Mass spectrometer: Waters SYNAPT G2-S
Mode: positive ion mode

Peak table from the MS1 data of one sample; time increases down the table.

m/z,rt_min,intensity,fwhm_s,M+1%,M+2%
749.5277,19.67,3.7e2,37,-,-
253.1895,19.67,3.5e2,41,-,-
118.0657,19.67,3.5e2,32,-,-
286.3101,19.75,1.2e3,226,-,-
631.1115,19.75,1.1e3,152,-,-
608.3884,19.75,1.1e3,184,-,-
371.1031,19.75,8.0e2,20,-,-
322.7136,19.75,6.9e2,295,-,-
696.6415,19.75,6.1e2,45,53,-
577.5168,19.75,5.7e2,131,-,-
251.0457,19.75,5.2e2,78,-,-
796.7403,19.75,4.2e2,37,-,-
417.0308,19.75,3.9e2,86,-,-
709.1266,19.75,3.7e2,29,-,-
499.1460,19.81,9.0e2,20,-,-
307.0455,19.81,8.2e2,24,-,-
551.5029,19.81,8.1e2,57,-,-
520.1364,19.81,4.8e2,66,-,-
136.0626,19.81,4.7e2,24,-,-
432.2833,19.81,4.7e2,29,-,-
740.4647,19.81,4.6e2,66,-,-
820.7392,19.81,4.6e2,54,-,-
438.6320,19.81,3.8e2,33,-,-
779.1476,19.89,2.3e3,189,-,-
137.0463,19.89,1.2e3,94,-,-
250.1913,19.89,6.5e2,86,-,-
489.3167,19.89,6.4e2,150,-,-
702.4156,19.89,6.2e2,25,-,-
473.3189,19.89,5.8e2,37,-,-
218.1080,19.89,5.7e2,57,-,-
512.4098,19.89,5.7e2,29,-,-
116.8913,19.89,4.6e2,29,-,-
213.2412,19.89,3.6e2,62,-,-
409.2714,19.89,3.3e2,29,-,-
696.4325,19.95,7.2e2,167,-,-
304.7420,19.95,6.5e2,135,-,-
547.3554,19.95,5.0e2,94,-,-
388.2539,19.95,4.7e2,45,-,-
789.6362,19.95,4.5e2,37,-,-
817.6769,19.95,4.1e2,45,-,-
410.1848,19.95,3.9e2,25,-,-
786.6036,20.03,8.3e2,86,-,-
843.6917,20.03,7.4e2,78,-,-
188.1286,20.03,6.4e2,98,-,-
101.0599,20.03,4.8e2,29,-,-
752.2294,20.09,2.5e3,41,-,-
231.2511,20.09,1.2e3,217,-,-
193.1699,20.09,5.3e2,118,-,-
701.3958,20.09,4.6e2,32,-,-
308.2321,20.09,4.5e2,33,-,-
687.4452,20.09,4.1e2,62,-,-
402.4083,20.09,4.0e2,103,-,-
644.4540,20.09,3.7e2,50,-,-
760.5719,20.09,3.6e2,54,-,-
173.0782,20.09,3.5e2,33,-,-
777.5682,20.09,3.1e2,33,-,-
125.1078,20.15,7.4e2,364,-,-
341.3540,20.15,7.1e2,57,-,-
837.2249,20.15,6.8e2,70,-,-
210.1777,20.15,6.4e2,37,-,-
393.2098,20.15,5.9e2,175,-,-
792.6715,20.15,5.9e2,115,-,-
401.2655,20.15,5.9e2,123,-,-
702.4054,20.15,5.8e2,57,-,-
325.3274,20.15,5.5e2,29,-,-
371.0998,20.15,5.3e2,41,-,-
338.6868,20.15,4.3e2,98,-,-
813.6057,20.15,4.2e2,49,-,-
264.1965,20.15,3.5e2,20,-,-
460.4791,20.15,3.2e2,33,-,-
468.5807,20.23,7.5e2,106,-,-
685.4399,20.23,5.7e2,81,-,-
244.7877,20.23,5.2e2,57,-,-
335.1666,20.23,4.2e2,41,-,-
129.1028,20.29,8.2e2,33,-,-
522.5894,20.29,7.8e2,41,-,-
649.4225,20.29,6.4e2,54,-,-
737.4685,20.29,6.2e2,24,-,-
367.1553,20.29,5.2e2,152,-,-
688.5179,20.29,4.8e2,54,-,-
796.7271,20.29,4.6e2,49,-,-
774.5968,20.29,4.1e2,33,-,-
707.1194,20.37,9.6e2,29,-,-
763.2240,20.37,6.3e2,24,-,-
195.1218,20.37,5.2e2,41,-,-
759.5697,20.37,4.8e2,57,-,-
750.5138,20.37,4.8e2,37,-,-
781.1399,20.42,1.3e3,29,-,-
170.1291,20.42,1.0e3,33,-,-
237.1596,20.42,9.4e2,103,-,-
252.1705,20.42,7.8e2,69,-,-
787.6057,20.42,7.2e2,86,-,-
808.7379,20.42,6.0e2,42,-,-
633.1139,20.42,5.4e2,57,-,-
365.2766,20.42,4.9e2,41,-,-
519.1410,20.42,4.8e2,37,-,-
845.6806,20.42,4.7e2,33,-,-
271.1523,20.42,4.5e2,45,-,-
659.4827,20.42,3.9e2,74,-,-
723.5202,20.51,9.2e2,33,-,-
499.1457,20.51,8.7e2,29,-,-
753.2339,20.51,7.1e2,78,-,-
632.1103,20.51,6.3e2,69,-,-
813.6220,20.51,5.6e2,111,-,-
703.4176,20.51,5.0e2,49,-,-
335.3404,20.51,4.7e2,54,-,-
302.7449,20.51,3.4e2,25,-,-
828.5109,20.51,3.1e2,32,-,-
237.1943,20.56,9.6e2,37,-,-
298.3464,20.56,7.0e2,369,-,-
611.3528,20.56,5.8e2,74,-,-
457.3009,20.56,5.2e2,36,-,-
322.1326,20.56,4.9e2,49,-,-
193.1428,20.56,4.6e2,20,-,-
103.0764,20.56,4.1e2,41,-,-
745.5381,20.56,3.8e2,54,-,-
224.1268,20.62,6.7e2,24,-,-
119.0894,20.62,6.5e2,73,-,-
527.2442,20.62,6.1e2,94,-,-
334.6930,20.62,4.8e2,111,-,-
411.1825,20.62,4.7e2,32,-,-
842.6609,20.62,4.1e2,49,-,-
678.4747,20.62,3.9e2,41,-,-
104.1073,20.70,1.7e3,94,-,-
318.7202,20.70,7.8e2,45,-,-
345.7382,20.70,4.4e2,42,-,-
843.6600,20.70,4.4e2,33,-,-
457.2709,20.70,4.2e2,32,-,-
437.2329,20.70,4.0e2,57,-,-
331.1518,20.70,3.9e2,29,-,-
341.3488,20.70,3.4e2,25,-,-
231.2547,20.76,5.7e2,32,-,-
835.5869,20.76,5.2e2,32,-,-
340.3940,20.76,5.1e2,41,-,-
405.2241,20.76,4.7e2,103,-,-
144.9278,20.76,4.5e2,238,-,-
790.6317,20.76,3.8e2,41,-,-
370.3863,20.76,3.6e2,37,-,-
760.5616,20.76,3.1e2,29,-,-
665.4176,20.84,5.9e2,246,-,-
669.6195,20.84,5.1e2,147,-,-
615.1767,20.84,3.9e2,29,-,-
240.8671,20.84,3.4e2,29,-,-
388.3857,20.90,5.7e2,29,-,-
503.3076,20.90,4.2e2,25,-,-
497.5960,20.90,4.0e2,78,-,-
289.7775,20.90,3.6e2,40,-,-
750.5580,20.98,6.7e2,152,-,-
213.8475,20.98,4.9e2,172,-,-
849.4419,20.98,4.3e2,86,-,-
389.3973,20.98,4.2e2,45,-,-
638.6066,20.98,2.9e2,33,-,-
153.1381,21.04,5.2e2,29,-,-
473.3034,21.04,3.8e2,20,-,-
813.5926,21.04,2.7e2,41,-,-
365.2781,21.10,6.0e2,49,-,-
815.6348,21.10,5.8e2,44,-,-
445.2942,21.10,5.1e2,50,-,-
162.9002,21.10,4.8e2,54,-,-
137.0469,21.10,4.7e2,15,-,-
103.9560,21.10,4.3e2,78,-,-
762.2252,21.18,1.3e3,49,-,-
371.3264,21.18,6.6e2,131,-,-
487.4983,21.18,6.5e2,29,-,-
517.3387,21.18,5.6e2,118,-,-
703.4934,21.18,4.5e2,20,-,-
178.8750,21.24,1.1e3,42,-,-
179.0355,21.24,5.3e2,172,-,-
567.3323,21.24,5.3e2,29,-,-
706.5034,21.24,5.2e2,32,-,-
803.6390,21.24,4.9e2,42,-,-
685.4346,21.24,4.9e2,37,-,-
774.5903,21.24,4.8e2,37,-,-
227.2030,21.24,3.7e2,37,-,-
840.6393,21.24,3.6e2,33,-,-
457.2656,21.24,3.5e2,42,-,-
836.2444,21.32,1.5e3,29,-,-
388.3927,21.32,1.4e3,292,-,-
705.1383,21.32,1.2e3,33,-,-
787.6041,21.32,1.1e3,37,62,-
827.6411,21.32,7.0e2,81,-,-
537.4852,21.32,4.9e2,66,-,-
144.1024,21.32,4.7e2,69,-,-
503.2999,21.32,4.6e2,62,-,-
289.1453,21.32,4.5e2,25,-,-
283.0487,21.32,4.4e2,52,-,-
393.2114,21.32,4.3e2,66,-,-
746.5582,21.32,4.2e2,200,-,-
752.6392,21.32,3.8e2,20,-,-
760.5785,21.32,3.0e2,20,-,-
731.1291,21.38,8.3e2,17,-,-
787.6164,21.38,8.2e2,94,-,-
710.1964,21.38,7.1e2,119,-,-
374.3427,21.38,7.0e2,29,-,-
503.3309,21.38,6.4e2,45,-,-
224.1283,21.38,6.3e2,233,-,-
266.1963,21.38,5.6e2,78,-,-
665.4598,21.38,5.6e2,78,-,-
605.3913,21.38,5.3e2,73,-,-
363.3092,21.38,5.1e2,89,-,-
751.5686,21.38,4.9e2,33,-,-
207.1858,21.38,4.7e2,66,-,-
347.7348,21.38,4.2e2,94,-,-
357.2394,21.38,4.0e2,25,-,-
649.4146,21.38,4.0e2,25,-,-
621.3901,21.46,7.6e2,29,-,-
561.3747,21.46,7.2e2,101,-,-
336.6903,21.46,6.7e2,302,-,-
570.5950,21.46,5.0e2,155,-,-
830.6647,21.46,4.9e2,25,-,-
633.1098,21.46,4.6e2,79,-,-
617.4357,21.46,4.1e2,57,-,-
136.0629,21.46,3.7e2,29,-,-
628.4911,21.46,3.4e2,34,-,-
415.2811,21.46,3.2e2,25,-,-
845.6836,21.52,1.0e3,12,-,-
483.1746,21.52,6.8e2,74,-,-
811.5846,21.52,5.8e2,34,-,-
759.5654,21.52,5.7e2,33,-,-
649.4363,21.52,5.7e2,49,-,-
789.6352,21.52,5.6e2,45,-,-
706.4916,21.52,5.0e2,29,-,-
694.4460,21.52,4.2e2,29,-,-
734.5407,21.52,3.9e2,32,-,-
410.2838,21.52,3.4e2,37,-,-
542.2617,21.52,3.1e2,54,-,-
779.1415,21.58,1.6e3,42,-,-
120.1023,21.58,8.1e2,234,-,-
411.1797,21.58,6.0e2,29,-,-
564.6068,21.58,5.1e2,29,-,-
166.1343,21.58,5.0e2,53,-,-
810.7534,21.58,5.0e2,66,-,-
547.3269,21.58,4.0e2,20,-,-
783.1476,21.66,5.4e2,29,-,-
359.2391,21.66,5.1e2,106,-,-
837.6177,21.66,4.4e2,62,-,-
846.7141,21.66,4.4e2,25,-,-
732.5393,21.72,7.1e2,73,-,-
452.6068,21.72,6.8e2,216,-,-
459.2784,21.72,6.1e2,41,-,-
811.5959,21.72,6.0e2,29,-,-
761.6026,21.72,5.8e2,32,-,-
304.7439,21.72,4.4e2,41,-,-
687.4411,21.72,3.9e2,24,-,-
178.1439,21.80,2.8e3,230,-,-
701.4124,21.80,1.3e3,50,-,-
844.6738,21.80,6.5e2,103,-,-
371.1022,21.80,5.6e2,49,-,-
290.2062,21.80,5.4e2,57,-,-
338.6878,21.80,4.7e2,78,-,-
839.6596,21.80,3.9e2,42,-,-
693.4578,21.86,7.5e2,42,-,-
787.5898,21.86,7.1e2,83,-,-
759.5576,21.86,6.2e2,74,-,-
504.1050,21.86,5.6e2,78,-,-
790.5904,21.86,5.1e2,57,-,-
751.5628,21.86,4.7e2,44,-,-
324.2020,21.86,3.7e2,29,-,-
817.6755,21.94,1.0e3,42,-,-
710.2033,21.94,7.6e2,101,-,-
318.7190,21.94,7.3e2,184,-,-
517.3542,21.94,7.0e2,66,-,-
250.1921,21.94,5.9e2,41,-,-
520.3307,21.94,5.6e2,42,-,-
181.1344,21.94,4.8e2,24,-,-
429.2946,21.94,4.0e2,50,-,-
843.6670,22.00,1.2e3,25,-,-
459.3075,22.00,7.2e2,118,-,-
750.5244,22.00,6.1e2,34,-,-
796.7349,22.00,5.9e2,74,-,-
437.2345,22.00,5.8e2,111,-,-
705.4948,22.00,5.6e2,192,-,-
244.7876,22.00,5.5e2,143,-,-
476.3067,22.00,5.5e2,49,-,-
278.1070,22.00,5.0e2,61,-,-
699.4087,22.00,4.0e2,29,-,-
277.1887,22.00,3.9e2,50,-,-
252.1682,22.00,3.6e2,34,-,-
790.6420,22.00,3.5e2,32,-,-
801.6364,22.06,7.1e2,86,-,-
673.3434,22.06,7.1e2,62,-,-
270.3153,22.06,5.7e2,94,-,-
608.3800,22.06,5.5e2,20,-,-
641.5883,22.06,4.8e2,42,-,-
762.5577,22.06,4.7e2,24,-,-
570.5977,22.06,4.0e2,45,-,-
330.3156,22.06,3.7e2,32,-,-
668.6128,22.14,1.1e3,61,-,-
331.2128,22.14,8.4e2,32,-,-
753.4711,22.14,6.0e2,250,-,-
523.4725,22.14,6.0e2,69,-,-
809.5303,22.14,4.9e2,17,-,-
846.6747,22.14,4.9e2,37,-,-
696.4294,22.14,4.5e2,32,-,-
847.7054,22.14,4.3e2,37,-,-
672.5221,22.14,4.2e2,24,-,-
541.2585,22.20,1.7e3,25,-,-
815.6318,22.20,1.0e3,45,-,-
782.1440,22.20,1.0e3,98,-,-
731.1403,22.20,9.3e2,34,-,-
703.4139,22.20,7.8e2,91,-,-
283.1753,22.20,6.9e2,41,-,-
381.1089,22.20,5.0e2,71,-,-
556.4403,22.20,4.8e2,57,-,-
666.6001,22.20,3.3e2,66,-,-
382.2523,22.28,8.6e2,106,-,-
832.6771,22.28,8.2e2,53,-,-
839.6412,22.28,6.5e2,78,-,-
551.5077,22.28,5.5e2,29,-,-
691.4926,22.28,4.7e2,54,-,-
790.5984,22.28,3.9e2,32,-,-
693.1757,22.28,3.3e2,61,-,-
685.4447,22.34,7.1e2,98,-,-
605.3961,22.34,7.0e2,197,-,-
357.0653,22.34,6.9e2,71,-,-
345.1667,22.34,5.6e2,131,-,-
297.2174,22.34,4.8e2,41,-,-
129.1028,22.34,4.4e2,118,-,-
315.1782,22.34,4.3e2,57,-,-
709.1291,22.34,3.8e2,45,-,-
459.4805,22.42,1.1e3,65,-,-
827.6493,22.42,9.2e2,115,63,-
349.1873,22.42,8.5e2,29,-,-
665.4534,22.42,5.6e2,74,-,-
575.4993,22.42,4.7e2,61,-,-
775.6263,22.42,3.9e2,29,-,-
421.2336,22.42,3.1e2,32,-,-
781.1417,22.48,1.9e3,49,-,-
621.3992,22.48,7.8e2,53,47,-
313.3205,22.48,6.8e2,184,-,-
461.1953,22.48,3.8e2,37,-,-
184.1695,22.48,3.5e2,37,-,-
815.6627,22.53,5.8e2,57,-,-
340.3944,22.53,5.0e2,20,-,-
411.1810,22.53,4.7e2,34,-,-
711.2049,22.53,3.3e2,29,-,-
664.4632,22.61,8.2e2,42,-,-
371.1041,22.61,7.2e2,115,-,-
503.3381,22.61,6.3e2,90,-,-
206.1167,22.61,4.9e2,118,-,-
693.4466,22.67,7.8e2,206,-,-
702.4052,22.67,7.6e2,53,-,-
731.5314,22.67,6.3e2,49,-,-
135.1207,22.67,5.7e2,135,-,-
737.4826,22.67,5.4e2,29,-,-
331.1514,22.67,5.2e2,103,-,-
697.6500,22.67,4.4e2,54,-,-
301.0741,22.67,3.6e2,29,-,-
164.1283,22.75,1.3e3,135,-,-
747.5506,22.75,8.4e2,74,-,-
614.1749,22.75,8.3e2,61,-,-
517.3451,22.75,7.4e2,99,-,-
837.2462,22.75,5.6e2,57,-,-
403.3611,22.75,4.5e2,90,-,-
227.2000,22.75,3.8e2,41,-,-
468.3875,22.75,3.6e2,22,-,-
551.6382,22.81,1.2e3,42,-,-
773.5784,22.81,8.5e2,32,-,-
805.4151,22.81,7.0e2,86,-,-
815.6108,22.81,6.9e2,24,-,-
538.1559,22.81,6.1e2,37,-,-
389.1921,22.81,5.3e2,61,-,-
476.3064,22.81,5.0e2,53,-,-
376.9317,22.81,4.8e2,29,-,-
193.1713,22.81,4.5e2,25,-,-
166.1343,22.81,4.4e2,41,-,-
459.2819,22.81,4.4e2,34,-,-
520.3356,22.81,4.4e2,34,-,-
430.0920,22.81,4.1e2,32,-,-
629.3177,22.89,8.5e2,37,-,-
816.6350,22.89,7.7e2,34,-,-
547.3585,22.89,7.3e2,147,-,-
833.6884,22.89,6.8e2,37,-,-
790.6340,22.89,6.4e2,45,-,-
357.0694,22.89,6.4e2,57,-,-
561.3738,22.89,5.7e2,29,-,-
802.6318,22.89,5.4e2,54,-,-
577.5162,22.89,4.9e2,103,-,-
549.4867,22.89,4.8e2,66,-,-
707.4688,22.89,4.6e2,34,-,-
720.5237,22.89,4.1e2,29,-,-
614.4812,22.89,3.8e2,41,-,-
477.2982,22.89,3.1e2,32,-,-
761.3892,22.95,8.6e2,160,-,-
527.2463,22.95,5.9e2,106,-,-
693.4602,22.95,5.6e2,61,-,-
678.4772,22.95,4.3e2,50,-,-
435.2465,22.95,4.1e2,37,-,-
817.6282,22.95,4.0e2,54,-,-
213.2397,22.95,3.6e2,66,-,-
413.2616,23.01,9.6e2,86,34,40
814.6435,23.01,6.6e2,78,-,-
776.5778,23.01,5.2e2,46,-,-
600.4688,23.01,4.5e2,140,-,-
220.1698,23.01,3.9e2,37,-,-
843.6899,23.09,1.7e3,29,-,-
640.5835,23.09,7.6e2,160,-,-
405.2237,23.09,6.5e2,103,-,-
814.6262,23.09,6.4e2,140,-,-
811.6042,23.09,6.1e2,32,-,-
